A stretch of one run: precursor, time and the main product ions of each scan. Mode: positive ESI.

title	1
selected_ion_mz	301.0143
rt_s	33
         m/z    Abundance
    221.0589          100
    186.0905           30
    301.0147           14
    151.0384           10
    185.0776           10
    222.0551           10
    223.0509           10
    187.0938            8
    169.0479            8
    101.0080            7
    299.1503            6
    212.0308            6
    165.0894            5
    236.0612            5
    188.9396            5
    267.0991            5
    125.0202            5
    236.0122            5
    130.0474            4
    219.0513            4
    115.0411            4
    201.0128            4
    259.0182            4
    161.0627            4
    299.1200            4
    111.0801            4
    160.0603            4
    178.0130            4
    207.1742            4
    283.1133            4
    226.0640            4
     87.0395            3
    163.0363            3
    183.1035            3
    217.0185            3
    267.1513            3
//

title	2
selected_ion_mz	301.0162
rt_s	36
         m/z    Abundance
    221.0601          100
    186.0903           42
    301.0180           25
    185.0857           20
    223.0520           18
    222.0590           17
    108.0654           16
    299.1432           12
    141.0898           10
    205.0860            9
    281.1498            9
    283.0325            8
    157.0465            8
    164.0417            8
    184.9525            8
    187.0972            7
    219.0358            7
    241.0671            7
    215.0589            7
    271.1138            7
    151.0381            6
    153.0574            6
    209.0308            6
    212.9229            6
    126.0405            6
    179.0412            6
    239.0505            6
    175.0433            6
    152.1048            6
    167.1105            6
    204.0319            6
    261.1121            6
    145.1104            5
    196.1045            5
    196.0799            5
     98.0545            5
//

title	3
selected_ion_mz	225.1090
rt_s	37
         m/z    Abundance
    225.1080          100
    143.0732            8
    207.0828            7
    154.0568            7
    126.9818            7
    137.0939            7
    161.1057            6
    173.0335            6
    131.0362            6
    152.0488            6
    125.0732            6
    165.9910            5
    180.0537            5
    113.9607            5
     95.0852            5
    138.0423            5
    153.0549            5
     84.0440            5
     85.0329            5
    105.0651            5
    178.0822            5
     99.0545            4
    204.9687            4
    141.9514            4
    146.0567            4
    151.0785            4
    179.0765            4
    181.0525            4
    113.0569            4
    177.0455            4
    121.0656            4
    174.9926            4
    178.0670            4
    190.0550            4
     74.9528            4
    112.0495            4
//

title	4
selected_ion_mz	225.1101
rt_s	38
         m/z    Abundance
    225.1092          100
    206.0797            7
    183.1103            5
    166.0423            5
    178.0798            4
    203.0012            4
    184.0614            4
    187.0904            3
    204.0844            3
    178.0280            3
    178.1118            3
    115.0350            3
    161.0603            3
    159.9712            3
    192.1033            3
    133.0311            3
    209.1165            3
    127.0754            3
    183.9142            3
    115.9518            2
    121.0791            2
    137.0628            2
    173.0615            2
    196.9671            2
    123.0436            2
    131.8439            2
    147.0512            2
    149.1086            2
    157.9894            2
    162.1008            2
    165.0510            2
    193.0395            2
    206.1128            2
    163.0423            2
    186.0063            2
    141.9577            2
//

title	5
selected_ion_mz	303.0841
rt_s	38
         m/z    Abundance
    221.0581          100
    223.0566           89
    151.0391           81
    186.0895           68
    303.0862           53
    185.0815           43
    147.0436           26
    222.0647           24
    165.0543           22
    159.0744           21
    207.0611           16
    284.1474           16
    237.1009           15
    167.0332           14
    169.0662           14
    153.0226           13
    301.0054           12
    174.0751           10
    247.2058           10
    187.0724           10
    283.0574           10
     98.9773           10
    181.0902           10
    182.9712            9
    271.1125            9
    153.8843            9
    158.0692            9
    170.8771            9
    184.0797            9
    187.0946            9
    275.0444            9
    209.0894            9
    213.1197            9
    259.0717            9
    273.1269            9
    121.1019            9
//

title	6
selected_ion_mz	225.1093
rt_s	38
         m/z    Abundance
    225.1099          100
    206.0810            8
    209.1535            6
    206.1149            4
    170.0755            3
    140.0670            3
    186.9511            3
    135.0558            3
    152.0724            3
    181.0925            3
    178.0831            3
    176.9851            3
    201.0451            3
    159.0462            3
    183.9623            3
    206.0365            3
    209.0625            3
    159.9693            2
    169.0608            2
    200.9737            2
    201.0203            2
    147.0092            2
    172.9538            2
     87.0453            2
    145.0923            2
    157.0446            2
    192.0071            2
    175.1168            2
    136.9233            2
    139.0366            2
    150.0527            2
    154.0659            2
    188.0688            2
    207.0904            2
    116.0722            2
    124.0804            2
//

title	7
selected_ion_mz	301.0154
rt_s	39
         m/z    Abundance
    221.0597          100
    186.0898           33
    223.0545           23
    185.0827           17
    204.0327           16
    301.0148           16
    299.1491           13
    222.0636            9
    137.0623            8
    283.1632            8
    193.0474            7
    187.0874            5
    201.0257            5
     79.0544            5
    281.1366            5
    123.0763            4
    127.0730            4
    214.0834            4
    238.0575            4
    270.9890            4
    140.0290            4
    285.1853            4
    236.0840            4
     93.0703            4
     97.0689            4
    163.0876            4
    231.1380            4
    266.9557            4
    285.0734            4
     87.0558            4
    157.0064            4
    265.1843            4
    145.0507            4
    148.1155            3
    167.0815            3
    284.0838            3
//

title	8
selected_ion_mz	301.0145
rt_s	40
         m/z    Abundance
    221.0588          100
    223.0526           38
    186.0905           37
    185.0845           25
    301.0151           22
    222.0675           16
    299.1491           13
    123.0448           12
    151.0376            8
    219.0411            8
    284.0769            8
    204.0167            8
    206.0291            7
    189.0564            6
    155.0677            6
    144.0997            6
    116.0708            6
    184.1014            6
    163.0428            5
    183.0605            5
    239.0234            5
    168.0110            5
    250.0392            5
    125.0224            5
    157.0236            5
    233.0217            5
    284.1708            5
    120.0518            4
    283.1270            4
    220.0031            4
    207.0655            4
     98.0319            4
    109.0242            4
    163.0968            4
    166.0766            4
    240.0896            4
//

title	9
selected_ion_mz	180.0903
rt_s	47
         m/z    Abundance
    171.0848          100
    162.0763           25
    180.0902           18
    162.0521           18
    109.0397           16
    144.0602           14
    143.1058           11
    145.0470           11
    164.1047           10
    119.0794           10
    156.0621           10
    176.9815           10
    155.0389            9
    136.0626            8
    138.0897            8
    151.1105            8
    159.0240            8
    159.0666            8
    142.9653            8
    167.0666            8
    141.9523            7
    135.0757            7
    164.0593            7
    152.0287            7
    110.9727            6
     98.1056            6
    139.0047            6
    139.0725            5
    125.0860            5
    136.9529            5
    141.0224            5
    161.1013            5
    121.0629            5
     98.9745            5
//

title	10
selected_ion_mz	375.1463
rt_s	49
         m/z    Abundance
    339.1273          100
    215.0401           50
    143.1084           21
    207.0287           21
    340.1298           19
    217.0751           17
    180.0964           15
    125.0939           15
    245.0080           14
    167.0738           14
    178.0765           14
    226.9742           14
    280.0869           13
    169.0266           13
    250.0283           13
    191.0598           12
    298.0921           12
    213.1114           11
    233.0454           11
    272.1346           11
    375.1516           11
    211.0503           10
    275.0663           10
    321.1181           10
    373.1184           10
    142.9771           10
    139.0824            9
    227.0017            9
    255.1510            9
    188.0761            9
    122.0317            9
    177.0619            9
    213.0721            9
    195.1272            9
    220.0908            9
    272.9154            9
//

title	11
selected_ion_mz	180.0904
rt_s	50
         m/z    Abundance
    171.0847          100
    180.0897           41
    162.0804           20
    107.0835            7
    125.0973            7
    144.0605            5
    127.0760            4
    155.0394            4
    138.0707            3
    173.0469            3
    115.0071            3
    170.0819            3
    151.0314            3
    172.0885            3
    151.0747            3
    176.0780            3
    125.9638            3
    132.9627            3
    133.0498            3
    165.0618            3
    127.0064            3
    143.0466            3
    159.0964            2
    128.9684            2
    137.0278            2
     84.9582            2
    100.0336            2
    139.9640            2
    146.0381            2
    131.0875            2
    137.9738            2
    153.0017            2
    164.0808            2
     97.1001            2
    133.0250            2
//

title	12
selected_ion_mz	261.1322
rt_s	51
         m/z    Abundance
    261.1306          100
    180.0898           43
    171.0853           19
    143.1068            9
    162.0794            3
    125.0946            3
    217.0759            3
    243.0325            2
    199.0670            2
    172.0863            2
    181.0894            1
    194.0866            1
    150.0617            1
//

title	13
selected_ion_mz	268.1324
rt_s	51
         m/z    Abundance
    170.0634          100
    143.1041           88
    233.0462           66
    215.0374           45
    188.0750           45
    179.0694           42
    135.0978           35
    180.0909           26
    125.0967           25
    234.0474           18
    193.0837           15
    229.0179           15
    187.0560           15
    187.0811           15
    216.0455           15
    209.1197           14
    153.0888           13
    268.1336           13
    159.0696           13
    172.9885           13
    100.0348           12
    197.1633           12
    249.1528           12
    181.0700           11
    137.0559           11
    235.0374           11
    150.0511           11
    245.0125           10
    157.0839           10
    126.0998           10
    253.1209           10
    161.0584            9
    251.0367            9
    254.9893            9
    121.0396            9
    129.0454            9
//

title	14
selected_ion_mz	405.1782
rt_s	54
         m/z    Abundance
    245.0696          100
    199.0669           36
    217.0751           33
    263.0868           24
    143.1058           23
    181.0529           22
    246.0704           15
    227.0986           13
    359.1834           12
    149.0242           11
    359.1631           11
    405.1745           11
    167.0695           11
    403.1599           10
     99.0426            9
    137.0588            9
    221.0639            8
    183.0954            8
    215.0326            8
    188.0844            7
    127.0061            7
    227.0606            7
    281.0886            7
    160.0545            6
    185.1194            6
    269.0840            6
    215.0727            6
    249.0760            6
    274.1244            6
    323.1528            6
    330.1639            6
    349.1037            6
    386.1465            6
     85.0623            5
    123.0114            5
    299.0534            5
//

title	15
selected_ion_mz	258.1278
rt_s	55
         m/z    Abundance
    180.0902          100
    171.0848           52
    143.1067           25
    240.1557           17
    222.1416           13
    215.0390           13
    179.0806           11
    162.0810           10
     97.0627            9
    125.0953            9
    231.0285            9
    213.0160            9
    181.0554            8
    185.0949            8
    125.0774            8
    166.0928            7
    156.0170            6
    197.0495            6
     89.0616            6
    170.0803            6
    239.1341            6
    186.0814            6
    187.0294            6
    118.0465            5
    181.0816            5
    107.0842            5
    126.0951            5
    152.0578            5
    164.1172            5
    179.0584            5
    152.0841            5
    181.0147            5
    192.0926            5
    151.0673            4
    241.0255            4
    197.0343            4
//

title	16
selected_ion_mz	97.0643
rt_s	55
         m/z    Abundance
     97.0644          100
     79.0529           13
     87.0027            7
//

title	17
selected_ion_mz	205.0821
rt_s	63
         m/z    Abundance
    205.0847          100
    169.0936           18
    151.0735           16
    173.0380           12
    147.0395           11
    139.0482           11
    146.0597            9
    189.1086            8
    188.0697            8
    131.0699            7
    186.1205            7
    195.0357            6
    203.0740            6
    137.0602            6
    159.0350            6
    192.0536            6
    109.0308            6
    163.0409            6
    139.0242            5
    149.0946            5
    115.9983            5
    147.1131            5
    170.0878            5
    170.0605            5
    133.0701            4
    199.0634            4
    107.0661            4
    144.0821            4
    123.0424            4
    131.1051            4
    175.0053            4
    187.1155            4
    203.0245            4
    127.0736            4
    161.0545            4
    176.9829            3
//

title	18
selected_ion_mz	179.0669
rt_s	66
         m/z    Abundance
    179.0697          100
    170.0788           33
    170.9487           26
    167.0634           24
    134.0623           22
    168.0641           22
    121.0248           21
    144.0841           20
    158.0499           20
    127.0027           19
    163.0694           19
     82.0259           18
    111.9656           17
    155.0186           17
    129.9792           16
    145.1004           15
    161.0979           15
    162.0921           15
    100.0900           14
    153.0579           14
    161.0057           14
    143.1114           12
    113.0490           11
    121.0659           11
    132.0023           11
//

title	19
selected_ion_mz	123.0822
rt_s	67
         m/z    Abundance
    123.0795          100
    113.9642           17
     99.9474            9
    112.9536            8
    111.0176            7
    119.0203            7
    115.0074            7
    110.0296            6
    117.0203            6
     98.9400            5
     80.0574            5
//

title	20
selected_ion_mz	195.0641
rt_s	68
         m/z    Abundance
    195.0620          100
    153.0950           12
    185.0615           10
    179.0900            9
    103.0560            9
    146.9330            8
    140.9438            7
    163.0241            7
    187.0573            7
    161.0625            7
    164.0305            7
    167.0065            7
    135.0288            6
    183.0461            6
    173.0547            6
    113.9532            6
    136.0403            6
    139.0376            6
    151.0353            6
    116.0717            5
    176.0808            5
    177.0924            5
    128.1411            5
    133.9488            5
    177.0110            5
     95.0694            5
    133.0859            5
    158.9744            5
    119.0810            5
    172.0024            5
    120.0498            4
    140.9661            4
//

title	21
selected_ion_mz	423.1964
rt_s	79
         m/z    Abundance
    223.0925          100
    225.1092           56
    139.0377           14
    291.0855           12
    224.0984            6
    292.0871            5
    123.0423            4
    221.0744            4
    165.0550            4
    226.1127            4
    161.0615            3
    151.0386            2
//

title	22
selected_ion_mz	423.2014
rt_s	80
         m/z    Abundance
    223.0935          100
    225.1102           61
    291.0867           25
    139.0398           15
    224.0968           11
    226.1131            5
    165.0548            4
    140.0418            3
    292.0814            2
    207.0675            2
    421.1398            2
    123.0432            2
//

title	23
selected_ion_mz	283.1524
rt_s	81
         m/z    Abundance
    283.1528          100
    197.0499           22
    237.0007           15
     85.0617           13
    216.0715           12
     98.9907           10
    129.0207            9
    198.0772            9
    201.0459            9
    221.1104            9
    248.0515            9
    202.0726            9
    262.0685            9
    147.0502            9
    157.9608            9
    195.1089            9
    281.1186            9
    150.0564            8
    167.0627            8
    232.1057            8
    238.0193            8
    223.1268            8
    249.1376            8
    131.0987            7
    221.0706            7
    194.0762            7
    265.1504            7
    177.1312            6
    141.0634            6
    182.9725            6
    187.0574            6
    221.0097            6
    237.0269            6
    240.0505            6
    247.1213            6
    159.0828            6
//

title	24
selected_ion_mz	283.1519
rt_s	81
         m/z    Abundance
    283.1526          100
    197.0498           16
    281.1152           14
    239.0571           12
    173.0470           12
    167.1076           11
    167.2093           11
    213.0486           11
    125.0575           10
    221.0481           10
    222.9710           10
    267.1544           10
    137.0174           10
    177.0588           10
    181.0485            9
    246.1461            9
    258.9526            9
    189.0383            9
    132.9530            8
    169.0118            8
    220.0738            8
    231.1369            8
    273.0300            8
    191.1089            8
    231.0514            8
    237.0276            8
    148.0142            8
    183.0978            8
    257.0528            8
    174.9328            7
    242.0192            7
    128.9820            7
    186.9295            7
    147.0811            7
    200.0330            7
    201.1323            7
//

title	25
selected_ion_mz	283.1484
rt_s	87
         m/z    Abundance
    283.1503          100
    265.1420           20
    156.9611            9
    191.0845            9
    111.0421            9
    188.0624            8
    118.0411            8
     95.0452            7
    239.0735            7
    133.0840            7
    177.1151            7
     89.0573            6
    210.0206            6
    206.0892            6
    240.0585            6
    241.0439            6
    242.9964            6
    254.0130            6
    123.0426            6
    166.1317            6
    179.0656            6
    202.0199            6
    211.9453            6
    217.1145            6
    266.1462            6
    151.0253            5
    184.1043            5
    247.0507            5
    225.1015            5
    226.0164            5
    239.0501            5
    265.0899            5
    180.0671            5
    190.9238            5
    214.0233            5
    237.0747            5
//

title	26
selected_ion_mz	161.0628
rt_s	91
         m/z    Abundance
    161.0639          100
    138.0440           75
    148.0558           18
    139.0464           18
    141.9627           15
    126.0440           11
    117.0402           11
    147.0487           10
    159.0651            9
    111.0777            8
    119.0457            8
     86.9498            8
    130.9702            7
    133.0983            7
    141.9967            7
    101.0585            7
    105.0634            6
    129.0334            6
    141.0471            6
    143.0733            6
    144.9616            5
//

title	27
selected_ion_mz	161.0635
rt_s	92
         m/z    Abundance
    161.0640          100
    138.0438           30
    148.0491           15
    141.9608           15
    106.0421           14
    120.0342           14
    139.9805           10
    100.9411            9
    139.0523            9
    146.0461            9
    126.0416            8
    129.0355            8
    125.0368            8
    130.0423            8
    100.9853            7
    143.1047            7
    150.0630            7
    145.0787            7
    159.0314            7
    141.0330            6
    148.9796            6
    123.0788            5
     96.9957            5
    132.9623            5
//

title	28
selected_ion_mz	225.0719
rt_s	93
         m/z    Abundance
    225.0750          100
    182.9566           42
    223.0886           30
    195.0766           29
    207.1395           28
    208.1297           26
    136.0454           25
    207.1082           24
    174.0328           22
    153.1278           22
    169.0085           22
    109.0622           21
    113.9656           20
    165.0539           20
    177.0224           19
    211.0950           19
    137.0272           19
    206.1138           19
    117.9790           18
    146.0674           18
    137.0806           17
    182.0382           17
    163.0736           17
    183.0308           17
    189.0475           17
    196.0168           17
    201.9716           17
    160.1187           16
    167.0672           16
    179.1544           16
    192.0356           16
    125.0940           15
    135.0792           15
    182.9808           15
    139.0360           14
    208.1010           14
//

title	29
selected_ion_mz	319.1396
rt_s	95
         m/z    Abundance
    319.1369          100
    139.0357           13
    124.1118           10
    303.1357           10
    129.0506            9
    200.0923            9
    225.9976            9
    269.1346            9
    193.0667            8
    255.0641            8
    275.0874            8
    160.9540            8
    141.0566            8
    153.0081            8
    173.0688            8
    181.0825            8
    139.0656            7
    229.0559            7
    247.0472            7
    157.0834            7
    167.0726            7
    169.0501            7
    207.0635            7
    291.0416            7
    197.0114            7
    136.9294            7
    215.0389            7
    290.0821            7
    309.0907            7
    135.0464            6
    238.0608            6
    159.0980            6
    199.0284            6
    317.1779            6
    131.0790            6
    136.0769            6
//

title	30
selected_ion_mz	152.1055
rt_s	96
         m/z    Abundance
    152.1064          100
    139.0357           14
     79.0576            8
    147.0471            7
     83.0838            6
    140.0590            6
    135.0337            6
     87.0458            6
    110.9745            5
    123.0653            5
     99.0445            5
    108.9798            4
//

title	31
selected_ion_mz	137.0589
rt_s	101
         m/z    Abundance
    137.0599          100
    122.0312           18
     93.0677            8
    120.0431            6
    132.9926            5
    118.9248            4
    111.0758            4
//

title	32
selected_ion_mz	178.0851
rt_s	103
         m/z    Abundance
    178.0859          100
    160.0717           12
    117.0562           11
    161.0811           10
    159.0676            9
    143.0711            7
    139.0407            7
    125.0609            6
    136.0471            6
    103.0489            6
    154.0255            6
    132.9963            5
    146.0595            5
    167.0571            5
    133.1078            5
    137.0456            5
    152.0687            5
    161.0405            4
    133.0678            4
    162.0309            4
    158.9662            4
    134.1709            4
//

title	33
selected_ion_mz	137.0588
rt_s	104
         m/z    Abundance
    137.0581          100
    120.1268            9
    122.0707            4
    122.0392            4
    109.0630            4
     94.0383            4
    121.0656            4
    119.0440            3
//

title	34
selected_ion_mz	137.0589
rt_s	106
         m/z    Abundance
    137.0594          100
    122.0359           25
    104.0289            6
    122.0674            5
     80.0497            5
    109.1019            5
//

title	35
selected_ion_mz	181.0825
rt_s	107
         m/z    Abundance
    181.0848          100
    159.9712           37
    163.0746           24
    141.9576           23
    113.9638           19
    165.0916           17
    135.0786           13
    154.0170           12
    123.0832           12
    130.9666           10
    107.0841            9
    121.9886            8
    159.0496            8
    139.9624            7
     95.0878            7
    100.0548            7
    124.0554            7
    137.1313            7
    118.9429            7
    117.0359            7
    131.9715            7
    158.0382            7
    169.0630            7
    156.9729            6
    128.9705            6
    137.0596            6
    140.1082            6
    138.9779            6
    162.0527            6
     87.9491            5
     89.9383            5
    137.1001            5
    133.0262            5
    110.9587            5
    146.9911            5
    155.1055            5
//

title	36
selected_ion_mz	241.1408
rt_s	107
         m/z    Abundance
    241.1390          100
     99.0450           14
    223.1308           14
    107.0839           13
    137.0969           12
    181.0836           12
    201.0197           10
    119.0861            9
    232.1131            9
    179.1014            9
    102.0894            8
     95.0502            8
    109.0623            8
    186.9717            8
    123.0796            8
    219.0326            8
    219.0890            7
    102.9492            7
    106.0277            7
    193.1234            7
    199.0578            7
    107.0333            7
    153.0827            7
    177.1439            7
    211.0097            7
    216.9238            7
    125.1001            7
    133.0808            7
    178.0935            7
    218.0338            7
    239.0919            7
    183.0994            7
    196.9476            6
    146.9716            6
    153.1330            6
    155.0668            6
//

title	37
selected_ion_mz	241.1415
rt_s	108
         m/z    Abundance
    241.1399          100
    225.1101           18
    109.0662           16
    153.0941           14
    223.0990           13
    219.0276           11
    207.0926           11
    225.1535            8
    181.0854            8
    237.0422            8
    217.0272            8
    233.0753            7
    210.0529            7
    218.0407            7
    121.0724            7
    185.0764            7
    151.0713            6
    101.0589            6
    132.9571            5
    187.0840            5
    199.9830            5
    235.0532            5
    165.0846            5
    196.0240            5
    179.1078            5
    202.0333            5
     89.0491            5
    167.1095            5
    110.0661            5
    135.0438            5
    136.8989            5
    173.0190            5
    181.0220            5
    111.0421            4
    115.0368            4
    128.9407            4
//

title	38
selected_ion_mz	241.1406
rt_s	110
         m/z    Abundance
    241.1415          100
    148.0771           11
    219.0325           11
    183.0078           11
    179.1009           10
    223.0976           10
    205.1215           10
    161.1054            9
    194.0810            8
    237.0295            8
     99.0470            8
    165.0871            8
    201.0412            7
    185.0839            7
    157.1033            7
     99.0800            6
    127.0735            6
    144.1099            6
    151.0719            6
    186.9866            6
    198.9643            6
    209.9789            6
    216.9196            6
    225.0788            6
    127.0373            6
    137.0962            6
     95.0482            6
    123.0818            6
    179.0344            6
    198.1092            6
    229.1094            6
    116.9856            5
    143.1077            5
    199.0297            5
    137.0757            5
    205.0551            5
//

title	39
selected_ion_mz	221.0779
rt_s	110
         m/z    Abundance
    221.0794          100
    136.1125            6
    213.9795            4
     91.0513            4
    105.0699            4
    167.1082            4
    178.0757            4
    169.0454            4
    133.0654            4
    121.0633            4
    147.1006            3
    195.0622            3
    107.0495            3
    192.0679            3
    193.0042            3
    214.1025            3
    125.0572            3
    155.1048            3
    161.0301            3
    198.0352            3
    118.9834            3
    160.9866            3
     87.0456            3
    199.0792            3
    139.0723            2
    187.0907            2
    191.0673            2
    146.9594            2
    167.0678            2
    186.0552            2
    210.0054            2
    140.9687            2
    164.9852            2
//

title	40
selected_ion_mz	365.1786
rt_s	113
         m/z    Abundance
    365.1785          100
    347.1678           42
    167.0707           31
    363.1605           10
     86.0917            6
    348.1646            6
    153.0515            6
    191.0491            6
    333.0425            5
    221.0761            5
    210.0793            5
    225.0358            5
    162.1570            4
    147.0486            4
    187.1242            4
    331.2024            4
    300.0969            4
    136.9678            4
    144.0587            4
    256.0350            4
     99.0432            4
    105.0678            4
    137.0231            4
    175.0622            4
    333.1260            4
    349.0670            4
    125.0609            4
    163.0675            4
    201.9772            4
    229.1196            4
    306.1678            4
    334.1232            4
    139.0371            3
    179.1081            3
    181.0487            3
    192.0919            3
//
